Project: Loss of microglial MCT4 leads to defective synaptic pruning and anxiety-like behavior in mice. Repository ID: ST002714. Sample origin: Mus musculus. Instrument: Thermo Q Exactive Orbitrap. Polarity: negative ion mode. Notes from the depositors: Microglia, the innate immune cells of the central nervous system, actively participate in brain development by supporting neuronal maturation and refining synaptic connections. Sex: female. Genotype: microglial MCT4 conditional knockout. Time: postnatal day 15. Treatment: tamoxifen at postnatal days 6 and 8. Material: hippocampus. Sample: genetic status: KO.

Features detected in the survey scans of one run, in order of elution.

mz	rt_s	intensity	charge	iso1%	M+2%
174.991	226	5.9e4	-	-	-
229.144	226	5.8e4	-	-	-
168.988	226	5.1e4	-	-	-
241.144	226	4.6e4	-	-	-
215.009	226	3.7e4	-	-	-
105.959	226	3.2e4	-	-	-
112.987	226	3.2e4	-	-	-
212.979	226	3.2e4	-	-	-
171.019	226	2.4e4	-	-	-
122.071	226	2.3e4	-	-	-
145.086	226	2.2e4	-	-	-
100.002	226	2.0e4	-	-	-
243.160	227	8.4e4	-	-	-
129.018	227	8.2e4	-	-	-
75.007	227	8.1e4	-	-	-
171.102	227	8.1e4	-	-	-
85.006	227	6.3e4	-	-	-
452.278	227	6.0e4	1	29	-
213.149	227	5.1e4	-	-	-
157.086	227	4.3e4	-	-	-
147.945	227	4.2e4	-	-	-
241.940	227	3.7e4	-	-	-
85.028	227	3.5e4	-	-	-
161.912	227	3.2e4	-	-	-
146.023	227	3.2e4	-	-	-
142.978	227	3.0e4	-	-	-
185.117	227	2.9e4	-	-	-
83.049	227	2.0e4	-	-	-
227.128	227	1.9e4	-	-	-
298.878	227	9.4e4	-	-	-
420.806	227	9.2e4	-	-	-
214.921	227	8.2e4	-	-	-
181.939	227	8.0e4	-	-	-
474.792	227	6.9e4	-	-	-
354.861	227	6.6e4	-	-	-
281.866	227	4.9e4	-	-	-
284.914	227	4.9e4	-	-	-
476.788	227	4.8e4	-	-	-
182.936	227	4.7e4	-	-	-
232.924	227	3.8e4	-	-	-
303.903	227	3.6e4	-	-	-
72.992	227	3.5e4	-	-	-
554.345	227	3.5e4	-	-	-
138.969	227	3.1e4	-	-	-
520.785	227	3.1e4	-	-	-
78.964	227	2.8e4	-	-	-
286.910	227	2.7e4	-	-	-
296.891	227	2.3e4	-	-	-
582.377	227	2.2e4	-	-	-
168.996	227	2.1e4	-	-	-
88.039	227	1.8e4	-	-	-
243.902	227	1.6e4	-	-	-
261.913	227	1.5e4	-	-	-
420.971	227	1.5e4	-	-	-
164.888	227	8.9e4	-	-	-
294.895	227	7.4e4	-	-	-
204.928	227	7.1e4	-	-	-
161.888	227	5.2e4	-	-	-
162.887	227	5.0e4	-	-	-
478.293	227	4.7e4	1	33	-
602.346	227	4.5e4	-	-	-
234.920	227	4.4e4	-	-	-
311.168	227	4.1e4	-	-	-
205.926	227	3.9e4	-	-	-
158.889	227	3.7e4	-	-	-
458.824	227	3.6e4	-	-	-
202.945	227	3.6e4	-	-	-
518.790	227	3.5e4	-	-	-
496.787	227	3.1e4	-	-	-
224.947	227	2.7e4	-	-	-
206.923	227	2.6e4	-	-	-
136.885	227	2.6e4	-	-	-
329.288	227	1.7e4	-	-	-
274.888	227	1.6e4	-	-	-
259.917	227	1.6e4	-	-	-
241.906	228	9.4e4	-	-	-
179.943	228	8.7e4	-	-	-
301.907	228	6.0e4	-	-	-
140.985	228	5.6e4	-	-	-
237.915	228	5.4e4	-	-	-
514.797	228	5.0e4	1	37	92
296.937	228	4.7e4	-	-	-
171.138	228	4.4e4	-	-	-
298.932	228	4.4e4	-	-	-
256.922	228	4.1e4	-	-	-
177.948	228	4.1e4	-	-	-
255.196	228	3.8e4	-	-	-
320.062	228	3.7e4	-	-	-
317.922	228	3.3e4	-	-	-
144.976	228	3.3e4	-	-	-
160.888	228	2.8e4	-	-	-
293.898	228	2.4e4	-	-	-
203.904	228	2.3e4	-	-	-
494.791	228	2.3e4	-	-	-
532.763	228	2.2e4	-	-	-
296.882	228	1.9e4	-	-	-
290.903	228	9.3e4	-	-	-
99.924	228	7.3e4	-	-	-
99.970	228	7.2e4	-	-	-
204.903	228	6.0e4	-	-	-
434.824	228	5.3e4	1	28	-
150.888	228	4.6e4	-	-	-
319.918	228	4.1e4	-	-	-
202.902	228	4.0e4	-	-	-
166.890	228	3.8e4	-	-	-
100.967	228	3.4e4	-	-	-
390.828	228	3.1e4	-	-	-
136.885	228	2.7e4	-	-	-
169.833	228	2.5e4	-	-	-
206.905	228	2.5e4	-	-	-
143.914	228	2.2e4	-	-	-
314.893	228	1.6e4	-	-	-
120.895	228	1.6e4	-	-	-
145.061	228	1.6e4	-	-	-
537.283	228	1.5e4	-	-	-
299.911	228	1.5e4	-	-	-
152.885	228	1.5e4	-	-	-
372.862	228	6.9e4	1	39	93
138.018	228	3.4e4	-	-	-
472.797	228	2.5e4	-	-	-
136.990	228	2.4e4	-	-	-
842.551	228	2.2e4	1	66	-
208.934	228	2.0e4	-	-	-
185.154	228	2.0e4	-	-	-
227.041	228	1.9e4	-	-	-
168.042	228	1.7e4	-	-	-
294.941	228	1.3e4	-	-	-
162.018	228	1.1e4	-	-	-
312.856	229	3.9e4	-	-	-
310.854	229	3.2e4	-	-	-
306.856	229	2.6e4	-	-	-
792.537	229	2.3e4	-	-	-
200.949	229	2.0e4	-	-	-
325.184	229	1.6e4	-	-	-
194.913	229	1.2e4	-	-	-
199.169	229	4.3e4	-	-	-
309.856	229	2.8e4	-	-	-
308.855	229	2.0e4	-	-	-
526.314	229	1.8e4	-	-	-
314.857	229	1.6e4	-	-	-
311.856	229	1.5e4	-	-	-
171.047	229	8.8e3	-	-	-
398.761	229	8.7e3	-	-	-
116.923	230	3.8e4	-	-	-
297.243	230	2.6e4	-	-	-
241.217	230	1.6e4	-	-	-
242.872	230	8.7e4	-	-	-
236.870	230	8.4e4	-	-	-
239.871	230	8.3e4	-	-	-
234.819	230	5.8e4	-	-	-
240.076	230	5.2e4	-	-	-
275.878	230	4.2e4	-	-	-
432.828	230	4.2e4	1	40	-
450.839	230	3.2e4	1	29	95
430.833	230	3.2e4	1	31	-
299.044	230	2.7e4	-	-	-
136.886	230	2.6e4	-	-	-
221.066	230	2.5e4	-	-	-
236.816	230	2.4e4	-	-	-
77.968	230	1.5e4	-	-	-
136.963	230	1.5e4	-	-	-
301.095	230	1.3e4	-	-	-
335.797	230	1.1e4	-	-	-
200.858	230	1.1e4	-	-	-
279.232	230	1.0e4	-	-	-
173.008	230	8.5e3	-	-	-
138.979	230	2.1e4	-	-	-
350.861	230	1.9e4	-	-	-
282.252	230	1.4e4	-	-	-
235.819	230	1.3e4	-	-	-
134.936	230	7.5e3	-	-	-
256.846	230	7.4e3	-	-	-
154.974	231	6.9e4	-	-	-
199.850	231	2.0e4	-	-	-
225.185	231	1.6e4	-	-	-
252.924	231	1.5e4	-	-	-
74.960	231	8.1e3	-	-	-
140.985	231	5.5e4	-	-	-
136.897	231	4.8e4	-	-	-
213.185	231	1.9e4	-	-	-
147.029	231	1.2e4	-	-	-
80.010	231	8.6e3	-	-	-
145.031	231	8.3e3	-	-	-
254.900	232	8.8e4	-	-	-
374.805	232	2.3e4	-	-	-
332.877	232	1.1e4	-	-	-
219.851	232	7.9e3	-	-	-
135.030	232	1.5e4	-	-	-
234.913	232	1.0e4	-	-	-
339.002	232	6.4e3	-	-	-
254.913	233	2.3e4	-	-	-
303.083	233	2.3e4	-	-	-
348.043	233	2.1e4	-	-	-
300.098	233	1.7e4	-	-	-
175.043	233	1.4e4	-	-	-
139.937	233	1.3e4	-	-	-
236.887	233	1.0e4	-	-	-
174.936	233	1.0e4	-	-	-
136.947	233	9.9e3	-	-	-
302.826	233	8.4e3	-	-	-
